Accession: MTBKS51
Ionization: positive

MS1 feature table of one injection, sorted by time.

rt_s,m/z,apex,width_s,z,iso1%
1054,689.183,4.7e1,6,-,-
1054,726.630,9.2e1,3,-,-
1054,701.567,9.0e1,3,-,-
1054,710.615,7.2e1,3,-,-
1054,763.539,6.8e1,6,-,-
1054,690.681,6.8e1,5,-,-
1054,649.623,6.2e1,4,-,-
1054,418.320,3.7e1,6,-,-
1055,599.507,1.3e2,16,-,-
1055,540.527,1.0e2,5,-,-
1055,661.487,8.3e1,5,-,-
1055,554.447,7.9e1,8,-,-
1055,422.350,6.7e1,9,-,-
1055,732.578,5.8e1,3,-,-
1055,369.309,4.2e1,5,-,-
1055,495.450,1.3e2,10,-,-
1055,670.583,1.1e2,7,-,-
1055,381.321,6.2e1,3,-,-
1055,448.374,6.0e1,8,-,-
1055,759.604,5.3e1,3,-,-
1055,338.335,5.0e1,4,-,-
1056,621.589,1.2e2,5,-,-
1056,705.522,1.0e2,5,-,-
1056,688.653,7.5e1,6,-,-
1056,754.629,7.1e1,4,-,-
1056,583.587,5.6e1,4,-,-
1056,430.317,4.7e1,10,-,-
1056,482.825,4.4e1,5,-,-
1056,647.587,1.0e2,6,-,-
1056,425.363,9.6e1,4,-,-
1056,488.382,7.5e1,4,-,-
1056,383.321,5.5e1,6,-,-
1057,217.102,1.2e2,34,-,-
1057,415.297,1.2e2,19,-,-
1057,638.635,9.4e1,3,-,-
1057,516.425,8.9e1,9,-,-
1057,371.272,8.2e1,3,-,-
1057,772.625,6.8e1,4,-,-
1057,665.651,5.5e1,3,-,-
1057,745.572,5.0e1,8,-,-
1057,567.470,1.2e2,8,-,-
1057,533.361,1.1e2,6,-,-
1057,478.422,1.1e2,12,-,-
1057,575.409,9.2e1,4,-,-
1057,731.559,6.6e1,4,-,-
1057,426.378,5.9e1,4,-,-
1058,504.430,1.2e2,5,-,-
1058,598.507,1.2e2,17,-,-
1058,464.402,1.1e2,12,-,-
1058,563.514,9.6e1,4,-,-
1058,514.415,9.4e1,3,-,-
1058,682.599,9.3e1,5,-,-
1058,399.303,7.7e1,5,-,-
1058,511.389,7.2e1,5,-,-
1058,651.503,5.5e1,4,-,-
1058,359.233,4.8e1,10,-,-
1058,489.331,1.3e2,11,-,-
1058,561.481,1.2e2,3,-,-
1058,660.629,1.1e2,8,-,-
1058,674.631,1.0e2,5,-,-
1058,663.468,8.1e1,6,-,-
1058,733.567,7.9e1,5,-,-
1058,707.502,7.1e1,6,-,-
1058,747.565,6.4e1,8,-,-
1058,381.315,5.0e1,7,-,-
1058,679.438,4.5e1,4,-,-
1059,611.508,8.8e1,5,-,-
1059,729.591,6.4e1,4,-,-
1059,368.299,5.3e1,4,-,-
1059,492.435,1.2e2,5,-,-
1059,643.531,1.0e2,3,-,-
1059,525.403,7.3e1,4,-,-
1059,432.335,5.0e1,9,-,-
1060,555.460,1.1e2,3,-,-
1060,667.546,7.5e1,3,-,-
1060,779.218,6.5e1,4,-,-
1060,518.441,1.2e2,10,-,-
1060,774.221,6.6e1,4,-,-
1060,723.573,6.3e1,5,-,-
1060,760.209,6.1e1,8,-,-
1060,793.236,5.3e1,4,-,-
1060,701.221,4.5e1,6,-,-
1061,547.476,1.3e2,9,-,-
1061,658.504,1.3e2,5,-,-
1061,429.311,1.2e2,11,-,-
1061,474.371,1.0e2,7,-,-
1061,425.368,9.4e1,8,-,-
1061,313.234,9.0e1,5,-,-
1061,511.476,8.2e1,4,-,-
1061,726.628,8.0e1,9,-,-
1061,514.414,7.9e1,7,-,-
1061,727.608,6.6e1,4,-,-
1061,781.191,6.3e1,2,-,-
1061,577.525,1.3e2,13,-,-
1061,494.442,1.2e2,6,-,-
1061,546.469,1.2e2,3,-,-
1061,492.428,1.1e2,11,-,-
1061,654.567,1.0e2,7,-,-
1061,582.485,9.9e1,5,-,-
1061,394.338,7.3e1,8,-,-
1061,719.553,6.4e1,7,-,-
1061,730.693,5.4e1,5,-,-
1061,406.323,4.6e1,4,-,-
1061,291.251,4.3e1,10,-,-
1062,535.483,1.3e2,7,-,-
1062,712.608,1.0e2,3,-,-
1062,435.362,8.8e1,8,-,-
1062,450.387,8.8e1,7,-,-
1062,471.361,8.7e1,4,-,-
1062,667.561,8.7e1,4,-,-
1062,711.588,7.9e1,6,-,-
1062,740.648,7.2e1,3,-,-
1062,791.586,5.0e1,3,-,-
1062,599.499,1.3e2,11,-,-
1062,699.589,1.3e2,7,-,-
1062,650.637,1.2e2,14,-,-
1062,554.550,1.1e2,9,1,45
1062,674.650,7.9e1,6,-,-
1062,444.333,6.2e1,15,-,-
1063,273.163,1.2e2,56,-,-
1063,512.406,1.2e2,3,-,-
1063,539.432,1.1e2,7,-,-
1063,582.579,9.9e1,5,-,-
1063,687.575,9.6e1,5,-,-
1063,704.539,9.1e1,4,-,-
1063,663.471,7.9e1,4,-,-
1063,422.354,7.4e1,8,-,-
1063,652.662,7.2e1,9,-,-
1063,756.624,6.4e1,4,-,-
1063,358.258,5.4e1,12,-,-
1063,660.488,4.9e1,3,-,-
1063,676.525,4.5e1,3,-,-
1063,354.285,4.5e1,7,-,-
1063,611.186,3.8e1,4,-,-
1063,662.638,1.3e2,9,-,-
1063,518.447,1.2e2,5,-,-
1063,558.474,1.2e2,7,-,-
1063,568.564,1.1e2,7,-,-
1063,669.553,1.0e2,7,-,-
1063,464.397,1.0e2,5,-,-
1063,502.415,9.3e1,7,-,-
1063,690.668,7.8e1,6,-,-
1063,470.443,5.8e1,6,-,-
1063,772.612,5.5e1,7,-,-
1063,759.591,4.6e1,7,-,-
1064,439.389,1.2e2,4,-,-
1064,643.538,1.2e2,7,-,-
1064,530.441,1.2e2,15,-,-
1064,664.650,1.0e2,6,-,-
1064,497.380,8.2e1,5,-,-
1064,446.332,7.4e1,4,-,-
1064,647.626,6.7e1,4,-,-
1064,661.639,5.8e1,11,-,-
1064,773.606,5.4e1,3,-,-
1064,790.593,5.2e1,3,-,-
1064,385.288,5.2e1,6,-,-
1064,523.852,3.8e1,8,-,-
1064,546.477,1.3e2,5,-,-
1064,407.329,1.3e2,34,-,-
1064,632.597,1.3e2,8,-,-
1064,569.474,1.3e2,11,-,-
1064,524.496,1.2e2,4,-,-
1064,627.518,1.2e2,10,-,-
1064,424.356,1.2e2,6,-,-
1064,660.622,1.2e2,7,-,-
1064,685.569,1.1e2,3,-,-
1064,596.494,1.1e2,4,-,-
1064,466.413,1.1e2,14,-,-
1064,397.338,1.0e2,10,-,-
1064,553.527,9.3e1,2,-,-
1064,595.588,9.2e1,7,-,-
1064,624.635,8.8e1,7,-,-
1064,691.524,8.5e1,4,1,61
1064,457.341,8.0e1,6,-,-
1064,512.507,7.1e1,4,-,-
1064,486.387,7.0e1,6,-,-
1064,432.340,5.0e1,3,-,-
1065,631.538,1.3e2,7,-,-
1065,506.443,1.3e2,14,-,-
1065,584.481,1.3e2,5,-,-
1065,547.401,1.1e2,5,-,-
1065,409.345,1.1e2,29,-,-
1065,476.396,1.1e2,6,-,-
1065,393.312,8.7e1,12,-,-
1065,682.592,8.6e1,6,-,-
1065,405.315,8.4e1,7,-,-
1065,653.533,8.4e1,6,-,-
1065,610.180,7.9e1,8,1,61
1065,745.589,7.5e1,3,-,-
1065,215.123,6.7e1,14,-,-
1065,367.312,5.4e1,10,-,-
1065,229.139,4.7e1,3,-,-
1065,791.596,4.7e1,3,-,-
1065,656.561,1.3e2,12,-,-
1065,555.467,1.3e2,5,-,-
1065,569.468,1.2e2,6,-,-
1065,439.386,1.2e2,17,-,-
1065,423.347,1.2e2,7,-,-
1065,492.433,1.2e2,4,-,-
1065,511.486,9.8e1,5,-,-
